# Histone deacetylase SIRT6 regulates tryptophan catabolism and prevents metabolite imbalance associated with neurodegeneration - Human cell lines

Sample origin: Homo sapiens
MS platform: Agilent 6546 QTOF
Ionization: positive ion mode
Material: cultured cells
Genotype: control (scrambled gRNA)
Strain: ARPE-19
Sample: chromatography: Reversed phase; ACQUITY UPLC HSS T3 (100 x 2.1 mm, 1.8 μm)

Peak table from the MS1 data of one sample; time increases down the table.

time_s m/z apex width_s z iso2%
386 601.333 7.8e4 24 1 11
386 943.807 3.1e4 6 3 -
386 737.886 2.8e4 5 2 -
386 376.181 2.1e4 5 - -
386 986.310 2.1e4 6 1 -
386 259.105 2.0e4 5 - -
386 983.845 1.7e4 5 - -
386 737.635 1.7e4 5 2 -
388 130.065 1.0e5 8 - -
388 180.136 6.7e4 5 - -
388 443.195 5.0e4 6 1 -
388 765.003 4.9e4 6 1 -
388 359.265 4.6e4 5 - -
388 221.092 4.0e4 6 - -
388 204.089 3.9e4 6 - -
388 969.093 3.5e4 6 1 -
388 160.076 3.3e4 6 - -
388 157.076 3.0e4 8 - -
388 205.373 2.5e4 6 - -
388 751.354 2.4e4 5 - -
388 205.392 1.9e4 5 - -
388 810.132 1.9e4 18 1 -
388 364.186 1.8e4 5 - -
388 514.202 1.8e4 8 - -
388 170.060 1.8e4 6 - -
388 143.073 1.8e4 8 - -
388 734.073 1.6e4 9 - -
388 205.449 1.6e4 5 - -
388 651.223 1.6e4 6 - -
388 447.137 1.4e4 6 - -
388 205.430 1.4e4 5 - -
389 435.259 1.1e5 5 - -
389 132.081 1.0e5 6 1 -
389 146.060 8.1e4 6 - -
389 160.096 5.9e4 10 - -
389 189.083 4.5e4 8 - -
389 144.081 4.1e4 6 - -
389 364.222 4.1e4 5 - -
389 667.195 3.4e4 5 1 -
389 407.171 2.6e4 6 1 -
389 118.065 2.3e4 8 - -
389 841.324 2.0e4 5 - -
389 237.087 1.9e4 8 - -
389 345.151 1.5e4 10 - -
389 203.081 1.5e4 5 - -
390 555.588 5.3e4 6 3 -
390 453.150 5.2e4 9 1 -
390 832.877 4.8e4 5 2 -
390 344.254 3.8e4 5 - -
390 417.906 3.3e4 5 3 -
390 698.386 2.9e4 8 1 -
390 253.152 2.4e4 6 - -
390 160.133 2.4e4 6 - -
390 182.115 1.7e4 6 - -
390 390.186 1.5e4 6 - -
390 824.411 1.4e4 5 3 -
391 340.163 8.4e4 5 1 -
391 679.221 3.2e4 8 1 -
391 701.203 1.6e4 4 - -
391 756.055 1.5e4 8 - -
393 90.977 1.2e5 14 - -
393 80.948 1.1e5 6 - -
393 115.087 9.1e4 8 - -
393 424.210 7.7e4 5 - -
393 197.128 7.2e4 5 1 -
393 327.100 6.6e4 5 - -
393 196.029 6.3e4 5 - -
393 246.149 5.9e4 5 - -
393 96.081 5.7e4 6 - -
393 888.765 4.6e4 6 3 -
393 307.115 4.4e4 6 - -
393 153.578 4.2e4 5 - -
393 227.387 4.1e4 5 - -
393 287.154 3.8e4 5 - -
393 311.127 3.7e4 5 - -
393 255.042 3.6e4 6 - -
393 408.234 3.6e4 5 - -
393 82.945 3.4e4 5 - -
393 787.081 3.3e4 5 - -
393 125.535 3.1e4 8 - -
393 189.607 2.8e4 5 - -
393 245.185 2.6e4 9 - -
393 295.150 2.4e4 5 - -
393 239.070 2.3e4 8 - -
393 283.126 2.2e4 9 - -
393 174.123 2.0e4 9 - -
393 475.132 2.0e4 8 - -
393 223.093 2.0e4 6 - -
393 79.054 1.7e4 6 - -
393 97.065 1.7e4 6 - -
393 307.019 1.6e4 6 - -
393 215.097 1.5e4 6 - -
393 265.035 1.5e4 6 - -
393 69.070 1.5e4 6 - -
393 114.355 1.4e4 5 - -
394 117.549 6.1e4 9 - -
394 667.077 6.1e4 6 2 -
394 666.826 5.5e4 5 2 -
394 533.863 4.2e4 6 - -
394 534.063 3.6e4 6 - -
394 533.662 3.5e4 6 - -
394 551.966 2.7e4 16 - -
394 510.193 2.3e4 11 2 -
394 109.561 2.0e4 9 - -
394 369.213 1.9e4 13 - -
394 97.036 1.8e4 8 - -
394 439.675 1.5e4 6 - -
394 534.264 1.5e4 8 - -
394 117.055 1.4e4 14 - -
395 102.091 1.1e5 5 - -
395 606.782 8.4e4 6 2 -
395 606.531 7.6e4 6 2 -
395 808.372 4.8e4 5 3 -
395 340.464 4.5e4 5 3 -
395 995.026 3.1e4 5 2 -
395 419.232 2.8e4 5 - -
395 231.120 2.6e4 5 - -
395 380.112 2.6e4 5 - -
395 536.271 1.8e4 6 - -
396 281.113 1.0e5 10 1 -
396 498.769 6.1e4 5 - -
396 217.154 5.2e4 11 1 -
396 625.298 1.9e4 5 - -
398 317.146 3.2e4 11 - -
399 712.648 9.6e4 6 - -
399 711.933 7.5e4 6 - -
399 830.420 6.9e4 6 - -
399 996.904 6.8e4 6 - -
399 996.703 6.6e4 6 - -
399 831.422 6.4e4 6 - -
399 623.318 6.3e4 6 - -
399 623.443 6.1e4 6 - -
399 712.792 6.1e4 6 - -
399 997.104 4.9e4 6 - -
399 996.503 4.7e4 6 - -
399 623.568 4.5e4 6 - -
399 623.193 3.5e4 6 2 -
399 997.304 3.0e4 6 - -
399 996.303 2.6e4 5 - -
399 697.543 2.6e4 5 - -
399 249.087 2.3e4 5 - -
399 172.956 2.0e4 14 - -
399 541.345 2.0e4 5 - -
399 697.375 1.8e4 6 3 -
399 530.244 1.6e4 5 - -
399 628.900 1.5e4 13 - -
399 597.894 1.5e4 5 - -
399 598.038 1.5e4 5 - -
399 403.218 1.5e4 6 - -
400 140.068 1.4e5 16 1 -
400 295.129 1.3e5 6 1 -
400 283.175 1.3e5 5 - -
400 301.474 8.4e4 15 2 -
400 321.131 5.0e4 5 - -
400 792.908 4.1e4 6 - -
400 516.317 3.6e4 6 1 -
400 679.779 3.4e4 6 - -
400 258.662 3.3e4 6 - -
400 251.105 3.3e4 5 - -
400 501.202 2.5e4 5 - -
400 141.091 2.4e4 8 - -
400 277.118 1.9e4 6 - -
400 793.408 1.9e4 5 - -
400 512.271 1.5e4 5 - -
401 437.729 6.2e4 5 2 -
401 262.118 5.3e4 5 - -
401 261.130 4.2e4 21 1 -
401 793.075 3.2e4 5 - -
401 286.139 3.2e4 6 - -
401 679.922 3.0e4 5 - -
401 248.095 2.5e4 5 - -
401 680.065 2.5e4 5 - -
401 793.241 2.2e4 5 - -
401 680.207 1.5e4 5 - -
403 556.881 9.6e4 5 - -
403 695.849 8.9e4 6 - -
403 557.081 4.7e4 5 - -
403 926.460 4.1e4 5 3 -
403 280.961 3.4e4 19 - -
403 118.094 3.3e4 55 - -
403 230.025 2.7e4 5 - -
403 174.058 2.3e4 5 - -
403 267.134 1.9e4 8 - -
403 398.223 1.9e4 6 - -
403 144.065 1.9e4 9 - -
403 795.438 1.7e4 6 - -
403 451.214 1.6e4 16 - -
403 91.505 1.6e4 13 - -
403 680.652 1.6e4 8 - -
403 515.180 1.5e4 5 - -
404 708.796 9.3e4 6 - -
404 830.127 6.7e4 6 1 -
404 825.926 6.7e4 6 1 -
404 704.076 5.9e4 6 - -
404 703.933 5.7e4 6 - -
404 620.072 5.6e4 5 - -
404 703.789 4.9e4 6 - -
404 821.087 4.9e4 6 - -
404 620.198 4.8e4 5 - -
404 619.822 4.4e4 5 2 -
